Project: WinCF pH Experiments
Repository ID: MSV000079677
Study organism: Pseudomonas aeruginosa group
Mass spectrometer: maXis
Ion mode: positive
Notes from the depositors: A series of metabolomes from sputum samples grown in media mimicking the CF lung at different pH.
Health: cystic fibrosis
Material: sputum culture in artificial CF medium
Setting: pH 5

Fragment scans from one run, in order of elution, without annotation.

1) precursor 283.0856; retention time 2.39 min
>50%: 136.0611. <15%: 276.1093 270.9873 267.2601 267.1788 255.1685 239.9394 226.1553 199.1113 182.9522 173.0925 169.1609 149.0258 147.1150 138.0283 137.0538 135.9276 131.0544 120.0792 119.0307 115.0419 102.0598.

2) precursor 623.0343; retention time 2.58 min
>50%: 186.0736. 15-50%: 619.2537 558.0149 542.0647 530.8542 493.9947 415.9618 414.1729 398.7171 382.2987 371.9728 366.1608 286.1324 283.1395 231.1040 222.9802 187.0780 155.1194 138.0471 126.0519 112.0580 110.0718.

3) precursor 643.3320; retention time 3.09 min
>50%: 229.1547. 15-50%: 643.3227 531.2115 455.2184 416.1851 415.1960 340.2144 287.1449 286.1463 245.0797 230.1559 217.0891 173.0456. <15%: 512.2305 448.1393 421.9519 314.1339 202.0194 200.1028 171.1105 170.1190 130.1029.

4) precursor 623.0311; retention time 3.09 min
>50%: 623.0318. 15-50%: 562.1946 540.0060 537.2440 528.2927 520.7085 478.0180 423.6686 418.7405 352.0287 310.0920 302.1730 292.9870 245.1123 242.1833 229.1216 228.1237 217.0950 215.1284 138.0518 123.9935 120.0610.

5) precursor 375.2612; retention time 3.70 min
>50%: 158.1168. 15-50%: 127.0742 116.1083 99.0828. <15%: 361.2216 348.2646 328.1287 318.0214 297.2316 296.2068 243.1774 229.8866 226.8916 200.0213 186.1686 167.0813 158.8277 157.1338 132.0738 128.0546 110.0719 102.0609.

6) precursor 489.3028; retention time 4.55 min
>50%: 489.3076 341.2188. 15-50%: 413.2687 354.2285 353.2341 334.9253 330.1659 325.0713 303.9792 264.1594 263.1556 258.9612 247.1204 245.0872 242.0502 224.9314 200.0464 173.0795 162.0603 151.1469 137.1308 126.0738.

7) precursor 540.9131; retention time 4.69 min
>50%: 381.0295 379.0329 354.9449 352.9459. 15-50%: 540.9167 538.9125 382.0260 380.0343 355.9472 353.9511 210.0648 202.9509 152.9993. <15%: 459.9426 444.9098 442.9385 382.0727 274.0253 211.0721 200.9583 153.9997 89.0461.

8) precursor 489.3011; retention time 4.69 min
>50%: 489.2993. 15-50%: 470.2883 413.2658. <15%: 487.2774 472.2675 471.2941 471.2098 465.2269 458.8393 414.2817 405.2323 377.3472 322.2066 319.2342 290.7927 257.1759 239.1763 180.1026 163.1095 150.1294 149.0864 98.0295.

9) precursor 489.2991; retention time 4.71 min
>50%: 489.2996 470.2865. 15-50%: 487.2702 486.2221 471.3216 466.1874 452.2798 431.0187 427.0127 413.2914 413.2440 408.0017 387.0853 339.3774 326.8435 207.1363 181.0854 168.9901 148.1219 143.9996 134.1028 119.0848.

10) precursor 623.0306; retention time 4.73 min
>50%: 623.0390 623.0317 477.9827 293.2117. 15-50%: 619.1595 562.0908 558.0113 540.0115 539.3236 499.0216 476.4025 447.9161 393.9854 388.9617 331.9598 311.1429 282.2938 217.0744 202.0278 158.9754 137.0237 136.0855.

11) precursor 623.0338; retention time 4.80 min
>50%: 623.0271 540.0052. 15-50%: 620.9132 558.0230 550.2370 550.0458 478.0755 477.9946 470.0301 455.9944 453.1744 424.8404 416.0206 338.1058 326.7768 315.0019 303.2076 267.9633 263.0305 244.2702 234.1622 177.0221.

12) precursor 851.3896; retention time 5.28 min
>50%: 437.1890. 15-50%: 438.2711 438.1930. <15%: 807.9982 697.0727 626.9484 591.6010 550.1369 533.0906 505.1094 458.2093 456.1565 437.2812 433.9705 423.1688 416.2054 355.1340 352.9871 215.1280 212.0892 177.1934 149.0475.

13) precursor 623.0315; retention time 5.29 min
>50%: 623.0250 540.0052 162.0503. 15-50%: 494.0036 477.9772 475.9969 455.9903 437.1998 395.9626 338.9829 329.1195 297.1321 291.2646 283.2779 282.9255 278.8678 277.0915 254.2013 233.1074 210.1228 166.9220 142.9367.

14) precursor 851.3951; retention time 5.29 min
>50%: 437.1935. 15-50%: 438.2013. <15%: 825.7105 775.8072 601.1577 537.2209 537.1288 440.3593 440.1841 439.4921 438.2635 435.1664 434.1246 417.1653 393.1994 357.3069 335.1402 303.2281 287.2315 168.0667 119.0870 86.9245.

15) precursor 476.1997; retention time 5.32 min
>50%: 337.2040. 15-50%: 355.2162 354.1740 353.1727 339.2140 338.2011 336.1954 319.1907 256.0526 231.9802 213.9675 195.9566 104.1012. <15%: 435.1595 417.1687 339.2872 320.1979 272.0983 238.1084 156.9620 145.0444 99.0414.

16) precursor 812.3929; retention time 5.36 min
>50%: 303.2277. 15-50%: 437.1940 435.1708 417.1632 304.2315 299.2712 298.2776. <15%: 438.1909 437.2719 437.1524 419.1583 418.2361 418.1626 321.2359 305.2384 300.2788 281.2755 281.2483 274.8755 224.9523 184.0708 95.0895.

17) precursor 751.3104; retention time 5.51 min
>50%: 437.1949. 15-50%: 438.1922 337.1070 334.2900. <15%: 595.1805 537.1058 534.2397 454.2590 439.1953 436.9622 388.1313 338.1005 337.2247 335.2100 317.2703 307.9012 305.2978 284.2578 274.8955 245.0626 184.0816 142.0958.

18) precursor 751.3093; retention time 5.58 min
>50%: 437.1936. 15-50%: 438.1978. <15%: 489.9389 486.1843 454.2492 439.2027 436.8253 423.1781 415.2020 405.1973 363.1321 342.9141 339.2906 338.1036 337.1086 335.2480 335.2199 334.3040 321.2412 202.0252 184.0713 119.0865.

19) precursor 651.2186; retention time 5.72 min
>50%: 337.1036. 15-50%: 437.2095 338.1070. <15%: 622.0668 622.0073 497.2031 497.1677 487.0742 474.8813 438.2221 421.1685 413.2311 384.1472 355.2097 339.3271 338.1739 337.1801 333.9950 310.2812 305.1485 280.1873 266.9713.

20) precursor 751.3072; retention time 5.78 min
>50%: 437.1941. 15-50%: 438.1945 337.1043. <15%: 439.1967 338.1106.

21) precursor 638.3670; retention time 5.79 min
>50%: 338.1090 337.1031. <15%: 636.4062 525.0944 503.1596 434.0829 424.0735 397.3051 344.2511 339.1105 336.2361 325.2551 321.2209 321.1944 315.1210 284.8846 274.9117 225.1163 224.0975 202.0843 188.1209 151.0858.

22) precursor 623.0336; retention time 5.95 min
>50%: 623.0329. 15-50%: 582.0204 554.5436 487.9917 437.1992 436.8045 391.9551 365.1369 337.2835 326.2627 325.1649 324.2527 323.2466 322.2478 319.2279 317.3484 303.2280 281.1498 252.9006 184.0808 125.9356 125.1361.

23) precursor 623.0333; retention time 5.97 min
>50%: 563.2083 544.8077 543.2153 542.3608 526.2704 525.2814 391.8760 366.1417 365.1471 365.1327 347.1228 324.1701 322.2927 321.2291 316.3856 315.0576 283.1060 283.0204 277.2104 259.1180 224.0559 107.9673.

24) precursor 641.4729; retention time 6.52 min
>50%: 365.1356 343.2212 163.0747. 15-50%: 344.2229 242.2779. <15%: 639.4061 437.1906 366.1304 346.3383 344.1845 343.1517 321.2394 313.3594 311.1921 251.0892 243.0968 187.0891 180.0922 165.1598 105.0381 85.0830 57.0313.

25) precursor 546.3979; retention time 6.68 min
>50%: 291.2294 133.0873. 15-50%: 383.2206 373.3929 341.3017 277.1412 269.2106 268.3037 247.2043 210.1402 209.1186 191.1045 185.0773 184.0700 178.1132 166.8835 165.0886 164.1039 151.1447 134.0963 121.0628 115.9607.

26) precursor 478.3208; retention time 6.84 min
>50%: 478.3215. <15%: 459.3545 450.2828 427.3539 417.8290 341.3007 310.3294 307.2138 263.1939 212.2137 210.0922 207.0564 184.0776 155.0127 152.0571 149.1058 144.0737 135.0067 121.1041 109.1019 107.9733 95.0854.

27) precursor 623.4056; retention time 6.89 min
>50%: 341.2112 323.2537 321.2363. 15-50%: 342.2153 325.2203 324.2609 324.1999 323.1982 322.2410 264.2574. <15%: 551.8502 540.0174 478.0042 393.8933 344.2844 322.2715 304.7387 280.2403 270.9188 262.1538 186.2119 185.0176.

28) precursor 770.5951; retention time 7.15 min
>50%: 184.0738. <15%: 630.5604 629.5461 600.5082 508.4493 413.2842 387.2121 380.2035 373.9543 365.3175 341.3445 329.1633 293.0726 267.2634 263.8176 205.1025 195.0003 186.0848 185.0787 184.0028 177.1252 106.0553.

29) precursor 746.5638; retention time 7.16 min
>50%: 184.0730. 15-50%: 177.1138 133.0855. <15%: 746.5653 667.4963 617.5253 603.5274 532.4448 394.3236 339.2978 337.2760 271.2578 237.1368 227.2330 221.1360 198.8703 185.0747 183.2113 180.1323 159.1058 141.1684 113.1345.

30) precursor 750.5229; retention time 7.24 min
>50%: 184.0719. <15%: 732.5505 649.6429 617.5181 617.4349 599.5097 478.3267 394.1578 391.3097 390.2959 380.2720 337.2739 336.3713 321.2339 293.1198 267.2531 263.2329 186.0814 185.0800 145.0467 116.0762 111.0856.

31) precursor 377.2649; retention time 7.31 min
>50%: 375.1999 324.2726 319.3127 309.1160 291.0405 285.2035 212.1532 196.0853 182.0804 149.0259 125.0937 120.9862 109.0979 108.9506 107.0831. 15-50%: 375.3809 375.2923 351.1265 329.8373 248.2059 207.0681 205.1248.

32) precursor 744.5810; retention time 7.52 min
>50%: 184.0726. <15%: 666.4588 606.5352 605.5404 604.5487 604.5359 603.5256 602.5336 601.5032 573.4388 407.3121 395.2237 394.3390 363.2945 291.0947 204.0955 185.0933 185.0716 180.9066 171.9359 164.9312 155.0079.

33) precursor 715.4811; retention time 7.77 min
>50%: 577.5134 184.0735. 15-50%: 635.5164 576.5168 575.4971 337.2702 177.1673 123.1186. <15%: 659.2921 617.5290 503.4545 369.4050 361.2708 357.2808 336.9330 313.2715 204.0787 197.2311 160.1833 151.1446 137.1309 113.0954.

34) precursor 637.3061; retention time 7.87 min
>50%: 581.2421. 15-50%: 637.3016 582.2420 526.1918 525.1838 469.1181 393.0867. <15%: 635.3898 584.2441 583.2546 495.4044 433.1151 394.0829 393.0303 341.3112 339.2468 302.1871 283.1532 261.0032 199.1670 109.1030 78.0688.

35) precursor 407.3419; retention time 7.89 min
>50%: 407.3394. 15-50%: 184.0736. <15%: 405.4100 404.4300 394.9048 353.3098 352.3092 331.2151 322.3364 321.2096 315.2666 265.2791 264.2696 263.2176 262.2446 209.8640 207.1288 203.1119 168.0748 147.1131 124.9966 105.0716.

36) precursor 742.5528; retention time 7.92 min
>50%: 184.0728. 15-50%: 603.5400 195.0100. <15%: 626.3334 604.5602 602.5594 602.5433 601.5185 551.4917 415.3476 333.2946 313.2754 264.2687 206.2170 204.0857 195.1349 186.0780 185.0797 165.1166 147.0575 127.8996 103.1321.

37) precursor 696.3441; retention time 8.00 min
>50%: 659.2866 637.3030 581.2374. 15-50%: 638.3138 582.2451 393.1112 184.0751. <15%: 694.5421 693.5201 622.6768 586.4789 583.2498 525.1570 393.0819 357.1718 299.2466 281.2064 217.0658 185.0610 184.0974 162.0521 124.9933.

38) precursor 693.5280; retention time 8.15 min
>50%: 693.5307 184.0720. 15-50%: 691.5083. <15%: 538.0692 465.2922 423.3065 393.2941 383.3567 339.2209 335.2478 333.2695 333.2375 329.0691 322.2679 282.2731 261.8515 220.1369 210.1142 186.0710 185.0809 149.1304 129.0937.

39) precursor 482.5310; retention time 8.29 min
>50%: 482.5305. 15-50%: 480.2624 464.5226 286.3130 258.2782 254.2834 199.1431 197.0448. <15%: 462.3912 443.3568 297.1435 285.2584 282.3242 238.2562 228.2537 226.2615 176.0637 173.0175 143.1622 139.0350 118.0855 116.0555.

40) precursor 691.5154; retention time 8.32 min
>50%: 691.5140 184.0730. 15-50%: 551.5007 337.2598 327.2279 252.2662 204.0852 138.0532. <15%: 689.5655 689.4985 378.2840 361.2642 341.3045 337.1383 333.2407 309.1696 267.1929 239.2635 221.2065 221.1000 186.0824 130.1033.

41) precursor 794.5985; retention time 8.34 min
>50%: 184.0730. <15%: 794.5991 792.5790 733.5682 733.5217 605.5520 387.2783 366.1380 328.2296 267.2671 264.2770 204.0877 186.0765 185.0746 178.1079 176.1291 168.0625 138.0543 128.1424 124.9956 112.0809 70.0692.

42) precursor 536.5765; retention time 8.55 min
>50%: 536.5760. 15-50%: 520.6392 331.2208 268.2908 111.1167. <15%: 521.1700 494.3780 475.1919 407.3355 335.2595 286.3051 270.3198 270.2479 264.2591 257.2682 253.0516 237.1117 228.9586 177.1086 141.0689 139.1092 91.9599.

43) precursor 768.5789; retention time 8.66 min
>50%: 184.0726. 15-50%: 185.0746. <15%: 766.5338 656.5792 631.5558 628.5404 627.5322 450.2979 440.2356 389.3043 368.3334 364.2514 348.2991 317.2359 313.2830 313.1071 267.2743 194.9998 164.0058 145.0927 144.0673 133.0892.

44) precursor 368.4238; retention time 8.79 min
>50%: 368.4228. <15%: 366.4308 353.3585 349.3484 335.4020 324.3223 309.9344 298.1917 285.2841 267.0101 243.2175 185.0609 184.0720 182.0924 161.1305 160.0775 149.1278 147.1223 113.0953 111.1149 111.0604 107.0831.

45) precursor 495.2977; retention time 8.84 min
>50%: 495.2975. 15-50%: 493.4030. <15%: 493.6891 492.5459 492.3994 487.9379 451.4479 433.3341 363.1877 351.2342 268.2984 254.2440 244.2755 241.0675 222.2265 203.1734 184.0723 144.1000 140.0839 123.1338 121.0648 111.0833.

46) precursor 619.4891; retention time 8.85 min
>50%: 619.4860. 15-50%: 510.1825 321.2381 264.2686. <15%: 617.4644 540.5285 509.1864 476.0896 453.3970 351.2751 339.2452 337.2681 322.2394 298.0743 297.1179 283.1424 279.1193 265.2554 252.2745 238.2611 184.0718 123.1161.

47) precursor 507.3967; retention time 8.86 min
>50%: 507.3912 258.2716. 15-50%: 505.3863 505.3318 483.5351 465.3513 448.3995 448.3561 447.3821 434.3144 359.0858 293.0648 286.3096 282.3146 255.2482 254.2510 221.8000 197.0549 189.0898 181.0803 99.1202 94.0321.

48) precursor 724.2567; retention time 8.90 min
>50%: 683.2348. 15-50%: 685.2278 684.2353 585.5120 337.2732 184.0713 164.0081. <15%: 686.2653 686.2198 683.6162 580.5287 574.4019 561.5005 407.2047 339.2835 330.2749 305.1905 275.1727 257.2359 219.2032 121.1023 120.9668.

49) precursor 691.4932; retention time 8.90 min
>50%: 184.0728. 15-50%: 185.0762. <15%: 579.5490 528.4076 504.3920 481.3360 452.3789 394.3319 393.3379 392.2584 356.3687 355.3000 337.2691 334.2820 331.2293 311.3012 244.2296 233.0834 217.1011 190.1003 154.0989 88.9376.

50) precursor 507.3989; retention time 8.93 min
>50%: 507.3953 492.5456 447.3774 254.2468. 15-50%: 505.3513 504.5047 492.5933 491.8672 448.3899 403.3184 385.3048 286.3044 282.3106 282.2671 270.3204 258.2755 254.2842 213.1503 207.1310 196.1660 184.0721 170.0437.

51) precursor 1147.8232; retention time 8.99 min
>50%: 675.5095. 15-50%: 677.5121 676.5205 522.5886. <15%: 1128.7358 781.5759 745.5559 675.4065 643.2939 580.4088 531.3660 528.2505 526.4840 522.3755 521.3927 505.3283 499.3140 494.2589 366.1335 257.2205 211.1552 184.0668.

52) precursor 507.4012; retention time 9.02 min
>50%: 507.4038 492.5494 447.3777 445.3340 254.2826. 15-50%: 505.4654 490.4391 469.4249 468.9341 450.2870 448.3850 343.0861 288.7049 286.3053 282.3140 281.2523 258.2778 255.2476 254.2465 171.1157 154.1304 59.0787.

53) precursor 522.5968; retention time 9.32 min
>50%: 522.5920. 15-50%: 520.4305 461.3614 322.1949 255.2408. <15%: 520.5703 492.5349 423.3969 414.0621 366.1023 327.3284 318.0980 305.2479 282.2993 267.1617 256.2601 247.2446 238.1102 228.2039 179.1750 174.9852 155.0050.

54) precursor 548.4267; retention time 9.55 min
>50%: 548.4280 282.2782. 15-50%: 487.3742 283.2819 267.1520 254.2477. <15%: 545.7461 490.3921 488.4128 487.4299 485.3695 455.8182 443.3472 362.2993 335.2096 285.3449 223.0932 173.1294 169.1096 165.1139 140.0749 111.1150.

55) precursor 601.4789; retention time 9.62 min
>50%: 601.4783 321.2400. 15-50%: 322.2421. <15%: 599.4356 598.4487 559.5560 558.6086 558.5641 524.4432 447.3734 425.3351 403.3143 323.2493 321.2936 319.2203 258.9931 253.1057 246.2306 239.1365 231.0843 221.1465 124.0912.

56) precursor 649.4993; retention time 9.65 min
>50%: 649.4974. 15-50%: 647.4507 589.4833 587.4736 587.4321 355.2796 337.2709 335.2252 264.2740 245.2299. <15%: 641.1739 588.4310 587.4581 339.2959 266.2862 243.2113 223.0780 215.1837 133.1041 125.1314 124.0908 115.1273.

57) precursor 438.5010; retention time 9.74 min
>50%: 438.5033. <15%: 436.3893 423.3409 406.2856 398.2643 300.2889 287.3086 284.2922 270.3220 248.2652 242.2848 227.0709 215.2521 214.2486 184.0751 183.1781 174.1453 145.1039 135.0900 132.1033 123.1383 121.1020.

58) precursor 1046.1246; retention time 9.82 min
>50%: 510.5586. 15-50%: 511.5634. <15%: 853.7054 797.6453 617.4976 564.4923 536.5845 514.7834 514.2469 513.5602 512.5569 507.2838 483.5375 467.9413 416.7498 377.9659 337.2723 324.3229 279.1666 267.0914 263.2267 206.1340.

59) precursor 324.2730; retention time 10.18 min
>50%: 324.2738. 15-50%: 108.9847. <15%: 322.3490 322.2491 320.7272 296.3162 289.1336 264.2780 253.9562 240.1234 218.2023 210.0669 197.1294 173.9791 172.0444 165.1228 156.0853 154.0703 117.0687 112.0262 109.1301 109.0968.

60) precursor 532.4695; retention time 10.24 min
>50%: 532.4688 256.2621. 15-50%: 529.5616 516.5318 493.3911 458.3306 446.4590 434.1051 411.3861 394.8538 386.8567 284.2927 262.2683 255.2444 254.2496 155.0060 140.9422 133.0834 130.1577 125.1364 120.9632 109.1023.
